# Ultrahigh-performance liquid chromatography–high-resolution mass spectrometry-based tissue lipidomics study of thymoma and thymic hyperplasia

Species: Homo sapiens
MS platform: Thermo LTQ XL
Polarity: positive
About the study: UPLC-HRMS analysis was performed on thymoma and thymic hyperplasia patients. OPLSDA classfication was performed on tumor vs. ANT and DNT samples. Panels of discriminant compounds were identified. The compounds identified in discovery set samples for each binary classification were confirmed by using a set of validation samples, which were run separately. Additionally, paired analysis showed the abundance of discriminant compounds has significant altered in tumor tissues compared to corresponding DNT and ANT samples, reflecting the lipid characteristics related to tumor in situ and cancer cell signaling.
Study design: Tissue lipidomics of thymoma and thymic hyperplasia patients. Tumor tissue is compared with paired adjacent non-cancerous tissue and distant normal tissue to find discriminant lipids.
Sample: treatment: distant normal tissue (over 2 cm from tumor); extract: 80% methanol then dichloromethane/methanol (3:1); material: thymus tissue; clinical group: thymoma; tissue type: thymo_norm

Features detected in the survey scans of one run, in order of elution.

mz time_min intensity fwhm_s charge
582.542 3.84 3.8e3 11 1
642.527 3.86 3.2e3 18 -
696.575 3.89 1.7e4 13 1
195.122 3.89 1.4e4 82 -
268.299 3.89 1.3e4 22 -
311.330 3.91 4.6e3 17 1
269.283 3.91 3.3e3 17 -
115.122 3.93 6.1e4 11 -
196.780 3.93 5.2e3 10 -
144.138 3.93 3.9e3 19 -
167.154 3.93 3.7e3 65 -
110.059 3.95 1.5e4 215 -
882.663 3.95 3.0e3 20 -
684.538 3.95 2.4e3 16 -
658.621 3.95 2.4e3 11 -
364.356 3.97 6.0e3 11 -
670.466 3.99 5.3e4 8 1
143.154 3.99 1.5e4 166 -
694.558 3.99 8.6e3 17 1
666.527 3.99 7.0e3 17 -
726.527 4.01 4.6e3 9 1
678.564 4.05 5.3e3 7 1
667.531 4.05 3.3e3 15 -
654.329 4.05 2.8e3 18 -
776.230 4.06 3.4e4 8 1
804.260 4.06 1.8e4 8 1
196.782 4.08 5.7e3 21 -
776.579 4.08 2.6e3 15 -
121.122 4.10 6.3e4 72 -
676.548 4.10 5.0e3 9 -
492.459 4.10 4.3e3 10 -
774.561 4.12 5.0e3 16 1
111.091 4.16 5.7e4 47 -
556.528 4.16 1.3e4 7 1
893.755 4.16 4.7e3 6 1
447.382 4.18 3.5e4 7 -
464.407 4.18 3.7e3 9 -
469.363 4.18 3.1e3 8 -
828.616 4.18 3.0e3 27 1
100.075 4.20 5.5e4 18 -
198.673 4.20 3.8e3 32 -
314.268 4.20 2.7e3 27 -
115.122 4.23 5.9e4 20 -
453.332 4.23 3.4e3 6 -
218.138 4.23 3.3e3 47 -
832.237 4.23 3.2e3 51 -
504.439 4.25 4.3e4 8 1
650.532 4.25 2.8e3 28 -
492.402 4.27 3.8e3 11 1
532.469 4.27 3.0e3 7 -
675.540 4.29 4.0e3 12 -
717.551 4.29 2.5e3 17 -
431.336 4.31 3.4e3 9 -
922.694 4.31 2.6e3 12 1
657.530 4.33 3.3e3 16 -
695.561 4.33 2.7e3 13 -
654.329 4.33 2.5e3 44 -
658.610 4.34 3.4e3 6 -
427.355 4.34 3.4e3 11 -
1020.767 4.34 2.7e3 26 1
196.784 4.36 5.8e3 11 -
512.480 4.36 5.7e3 8 -
800.575 4.38 4.4e3 10 -
273.493 4.38 4.2e3 21 -
528.531 4.38 2.6e3 9 -
429.177 4.40 2.7e3 12 -
676.548 4.42 6.6e3 10 1
694.559 4.42 6.0e3 15 -
198.671 4.42 4.1e3 49 -
116.081 4.42 3.7e3 4 -
794.677 4.42 2.6e3 42 -
701.556 4.44 7.1e3 14 -
196.785 4.44 6.1e3 8 -
683.544 4.45 4.2e3 17 1
198.668 4.45 3.2e3 12 -
801.580 4.45 2.7e3 12 -
880.647 4.45 2.5e3 12 -
196.787 4.47 5.7e3 4 -
898.657 4.49 2.8e3 22 -
654.542 4.51 4.4e3 7 1
1072.784 4.51 2.5e3 8 1
702.561 4.53 3.0e3 17 -
186.148 4.55 5.4e3 7 -
198.675 4.55 4.2e3 4 -
388.340 4.55 2.9e3 84 -
139.122 4.58 2.9e4 210 -
884.679 4.58 4.8e3 15 1
850.635 4.58 3.4e3 10 -
1008.731 4.58 3.1e3 12 -
908.255 4.58 2.6e3 30 -
872.642 4.60 2.6e3 39 -
912.674 4.60 2.4e3 16 -
678.563 4.62 6.2e3 9 1
196.785 4.62 5.2e3 8 -
112.050 4.62 2.9e3 23 -
650.532 4.62 2.5e3 10 -
794.674 4.62 2.4e3 16 -
416.371 4.64 4.5e3 85 -
810.606 4.64 2.9e3 68 -
1028.757 4.66 5.5e3 10 1
457.434 4.66 2.8e3 26 -
281.283 4.66 2.4e3 7 -
238.252 4.68 1.0e4 7 1
698.495 4.68 7.9e3 12 1
102.130 4.68 2.8e3 15 -
794.655 4.68 2.4e3 8 -
125.107 4.70 2.7e4 775 -
698.269 4.70 4.1e3 7 1
670.464 4.70 3.6e3 8 -
964.704 4.70 3.1e3 15 1
670.238 4.72 1.2e4 8 1
198.671 4.73 3.4e3 14 -
218.060 4.75 3.1e3 12 -
496.506 4.75 2.6e3 9 -
385.344 4.77 6.2e3 8 1
564.532 4.77 2.8e3 16 -
537.353 4.77 2.6e3 9 -
572.486 4.79 2.6e4 10 1
521.379 4.79 8.1e3 8 1
726.527 4.79 6.8e3 7 1
800.575 4.79 3.2e3 16 -
429.194 4.79 2.6e3 17 -
544.424 4.83 3.6e3 8 -
984.730 4.85 1.0e4 13 1
196.786 4.86 5.2e3 4 -
554.475 4.86 3.0e3 7 -
689.181 4.86 3.0e3 16 -
686.180 4.88 2.2e4 16 1
402.347 4.88 6.2e3 8 1
628.584 4.88 2.8e3 9 -
548.516 4.90 4.7e3 7 1
827.660 4.90 3.4e3 21 1
264.268 4.90 2.9e3 6 -
914.688 4.90 2.8e3 17 1
115.122 4.92 5.5e4 37 -
670.559 4.92 1.1e4 14 -
642.528 4.92 8.6e3 15 1
694.558 4.92 3.7e3 10 -
240.268 4.92 3.5e3 8 -
920.677 4.92 2.9e3 10 1
688.177 4.94 6.5e3 16 1
198.675 4.94 3.7e3 25 -
689.556 4.94 3.6e3 21 1
111.091 4.96 5.4e4 22 -
675.541 4.96 2.7e4 8 1
668.544 4.96 1.8e4 15 -
196.784 4.96 5.2e3 15 -
562.563 4.96 2.8e3 9 -
592.563 4.96 2.6e3 11 -
117.101 4.96 2.4e3 88 -
654.564 4.98 5.2e3 10 1
808.627 4.98 2.6e3 23 -
696.575 5.00 3.0e4 12 1
671.562 5.00 4.9e3 15 -
447.381 5.00 4.2e3 9 -
850.673 5.00 3.8e3 26 -
686.553 5.00 3.6e3 12 1
715.211 5.00 3.0e3 17 -
754.579 5.01 2.8e3 10 1
940.705 5.03 2.4e4 10 1
547.517 5.03 3.1e3 9 -
652.631 5.03 2.8e3 8 -
680.579 5.05 1.1e4 10 1
669.546 5.05 7.6e3 16 -
714.210 5.05 5.5e3 11 -
684.575 5.05 2.6e3 17 -
584.559 5.07 2.5e4 9 1
652.549 5.07 2.0e4 8 1
614.595 5.07 2.8e3 62 -
871.666 5.09 3.0e3 19 -
698.590 5.09 2.7e3 14 -
273.493 5.11 3.7e3 48 -
794.680 5.11 2.5e3 17 -
701.557 5.13 4.5e4 9 1
526.516 5.13 5.6e3 7 -
654.244 5.13 3.0e3 8 -
626.212 5.15 4.9e3 9 1
595.448 5.15 3.3e3 9 -
678.564 5.16 2.5e4 9 1
710.590 5.16 6.5e3 17 1
650.533 5.16 4.1e3 9 -
658.621 5.16 3.8e3 34 -
610.573 5.16 2.4e3 8 -
283.299 5.18 5.9e3 9 -
848.657 5.18 3.6e3 22 1
268.299 5.20 4.0e4 9 1
1022.784 5.20 2.6e3 43 -
311.330 5.22 2.8e3 8 -
896.679 5.24 4.0e4 10 1
159.149 5.28 3.6e3 75 -
845.671 5.28 3.3e3 15 1
494.490 5.28 2.7e3 8 -
123.055 5.33 4.3e4 470 -
754.558 5.33 2.6e3 8 -
698.497 5.35 3.0e4 10 1
850.248 5.35 1.6e4 8 1
923.698 5.35 3.2e3 24 -
878.278 5.37 8.4e3 9 1
156.149 5.39 3.0e3 29 -
122.096 5.41 7.6e3 16 -
1153.715 5.41 2.6e3 4 -
834.642 5.41 2.6e3 16 -
386.377 5.43 5.6e3 6 -
456.306 5.43 2.5e3 14 -
829.676 5.45 6.4e3 12 -
802.590 5.45 4.3e3 5 1
730.534 5.45 3.6e3 9 1
1004.775 5.45 2.9e3 12 -
852.653 5.46 3.4e4 12 1
678.564 5.46 1.6e4 10 1
922.695 5.46 5.3e3 14 -
854.632 5.46 4.4e3 11 1
898.659 5.46 2.9e3 29 -
250.955 5.48 5.5e4 371 -
115.122 5.48 5.5e4 159 -
510.486 5.48 3.0e4 7 1
338.341 5.48 1.3e4 8 1
840.653 5.48 1.2e4 22 -
650.533 5.48 1.0e4 9 1
838.637 5.48 8.3e3 18 1
894.662 5.48 7.7e3 13 1
868.646 5.48 7.3e3 17 1
242.984 5.48 7.1e3 14 -
385.349 5.48 6.3e3 25 -
878.668 5.48 6.1e3 40 1
850.638 5.48 6.0e3 15 -
842.631 5.48 5.1e3 16 1
815.641 5.48 5.0e3 15 -
978.756 5.48 4.8e3 33 -
151.061 5.48 4.0e3 67 -
800.622 5.48 4.0e3 23 -
406.915 5.48 3.5e3 13 -
201.008 5.48 3.3e3 10 -
998.712 5.48 3.0e3 14 -
267.982 5.50 1.3e4 52 -
265.007 5.50 9.2e3 33 -
826.637 5.50 6.8e3 38 -
994.752 5.50 6.7e3 20 1
487.037 5.50 6.3e3 10 -
1010.746 5.50 5.8e3 10 -
992.735 5.50 5.6e3 13 -
813.625 5.50 5.5e3 18 -
628.548 5.50 5.2e3 9 -
996.768 5.50 5.2e3 16 1
824.620 5.50 5.0e3 12 1
871.666 5.50 4.7e3 21 -
122.080 5.50 4.7e3 13 -
794.611 5.50 4.4e3 25 -
636.590 5.50 4.1e3 10 -
694.559 5.50 3.8e3 9 -
633.505 5.50 3.5e3 8 -
1194.814 5.50 3.3e3 23 1
872.642 5.50 3.2e3 22 -
1029.761 5.50 3.1e3 6 -
224.956 5.50 2.9e3 6 -
1024.724 5.50 2.9e3 11 -
768.595 5.50 2.9e3 8 -
307.054 5.50 2.6e3 39 -
373.004 5.50 2.6e3 19 -
624.517 5.50 2.4e3 15 -
811.609 5.50 2.4e3 11 -
806.566 5.52 1.4e4 10 1
1024.673 5.52 9.8e3 8 1
196.789 5.52 9.0e3 7 -
677.557 5.52 8.4e3 9 -
819.540 5.52 7.8e3 12 1
830.631 5.52 6.7e3 18 1
488.392 5.52 6.2e3 45 -
289.052 5.52 5.0e3 10 -
634.574 5.52 5.0e3 11 -
968.736 5.52 4.8e3 15 1
1000.724 5.52 4.7e3 17 1
614.454 5.52 4.3e3 10 -
798.607 5.52 4.1e3 19 -
1002.740 5.52 3.9e3 14 -
854.654 5.52 3.9e3 16 -
970.752 5.52 3.5e3 27 1
976.741 5.52 3.4e3 21 1
494.968 5.52 3.3e3 13 -
864.653 5.52 3.3e3 20 -
843.672 5.52 3.1e3 15 -
171.185 5.52 3.0e3 59 -
782.611 5.52 2.9e3 26 -
884.643 5.52 2.7e3 8 -
802.601 5.52 2.7e3 7 -
172.152 5.52 2.7e3 38 -
906.699 5.52 2.6e3 30 -
820.627 5.52 2.6e3 41 -
398.986 5.52 2.5e3 16 -
454.261 5.53 1.5e4 6 2
384.934 5.53 1.3e4 11 -
494.563 5.53 1.2e4 9 1
773.535 5.53 1.0e4 12 -
703.536 5.53 8.1e3 11 1
378.999 5.53 7.8e3 12 -
856.647 5.53 7.5e3 20 1
273.493 5.53 6.4e3 9 -
966.720 5.53 6.1e3 14 1
984.731 5.53 5.7e3 13 1
858.664 5.53 5.5e3 19 -
656.580 5.53 5.0e3 12 -
512.500 5.53 4.3e3 11 -
356.939 5.53 4.3e3 15 -
794.680 5.53 4.2e3 10 -
502.314 5.53 4.2e3 26 -
387.272 5.53 4.0e3 7 -
166.086 5.53 3.9e3 13 -
105.042 5.53 3.7e3 5 -
998.783 5.53 3.4e3 16 -
1020.768 5.53 3.4e3 23 -
191.085 5.53 3.4e3 51 -
264.966 5.53 3.3e3 12 -
146.165 5.53 3.1e3 14 -
836.622 5.53 2.8e3 15 -
900.675 5.53 2.7e3 19 -
738.554 5.55 2.0e4 6 2
812.622 5.55 1.0e4 13 -
814.638 5.55 1.0e4 10 -
283.018 5.55 7.5e3 19 -
246.022 5.55 7.2e3 13 -
882.663 5.55 4.7e3 17 -
706.541 5.55 4.4e3 8 2
158.117 5.55 4.4e3 24 -
950.726 5.55 4.2e3 12 -
272.937 5.55 4.0e3 8 -
429.232 5.55 3.8e3 13 -
965.764 5.55 3.2e3 19 -
681.620 5.55 3.2e3 19 -
618.092 5.55 3.1e3 21 -
316.963 5.55 2.8e3 9 -
761.557 5.57 2.3e4 7 2
827.660 5.57 1.5e4 13 1
756.551 5.57 1.1e4 12 1
584.559 5.57 1.1e4 10 1
729.549 5.57 7.4e3 8 2
841.656 5.57 6.4e3 37 -
312.016 5.57 5.7e3 14 -
704.553 5.57 5.4e3 11 -
198.672 5.57 5.0e3 21 -
886.657 5.57 4.1e3 17 -
198.677 5.57 4.0e3 14 -
664.622 5.57 3.5e3 13 -
682.362 5.57 3.4e3 9 -
910.694 5.57 3.1e3 29 -
798.643 5.57 2.7e3 17 -
725.553 5.58 2.1e4 5 1
1089.835 5.58 1.2e4 7 2
196.787 5.58 1.1e4 12 -
805.545 5.58 7.5e3 7 2
672.575 5.58 6.8e3 15 -
1004.754 5.58 6.3e3 12 1
198.674 5.58 5.9e3 14 -
1012.763 5.58 5.4e3 18 -
682.596 5.58 5.3e3 10 -
844.647 5.58 5.2e3 12 1
764.535 5.58 4.9e3 7 2
704.608 5.58 4.8e3 12 -
993.740 5.58 4.2e3 14 -
982.715 5.58 3.8e3 24 1
518.913 5.58 3.6e3 21 -
318.942 5.58 3.3e3 31 -
770.612 5.58 3.3e3 14 -
1074.800 5.58 3.1e3 7 -
1036.761 5.58 2.8e3 16 -
352.247 5.58 2.8e3 36 -
283.741 5.60 8.2e3 24 -
470.418 5.60 5.5e3 85 -
842.669 5.60 5.2e3 16 -
464.371 5.60 5.2e3 103 -
876.652 5.60 4.2e3 9 -
1026.742 5.60 3.9e3 23 -
904.683 5.60 3.1e3 32 1
175.896 5.60 3.1e3 11 -
115.086 5.60 2.8e3 100 -
653.553 5.60 2.4e3 18 -
644.544 5.62 1.1e4 11 1
703.545 5.62 1.0e4 14 -
654.565 5.62 9.9e3 12 1
685.534 5.62 7.6e3 12 1
680.617 5.62 6.6e3 16 -
822.642 5.62 6.0e3 35 -
884.679 5.62 5.3e3 31 -
836.657 5.62 4.6e3 41 -
626.533 5.62 4.5e3 13 -
786.608 5.62 3.4e3 8 -
965.778 5.62 2.8e3 17 -
851.641 5.62 2.8e3 22 -
626.475 5.62 2.6e3 7 -
870.663 5.63 6.1e3 28 -
198.669 5.63 5.6e3 7 -
1013.765 5.63 3.3e3 21 1
685.602 5.63 3.3e3 6 -
1008.732 5.63 2.9e3 23 -
780.550 5.63 2.6e3 7 -
795.614 5.63 2.5e3 25 -
688.571 5.65 8.9e3 12 -
673.579 5.65 3.8e3 10 -
859.666 5.65 2.8e3 25 -
241.448 5.65 2.4e3 11 -
447.332 5.67 9.2e3 8 1
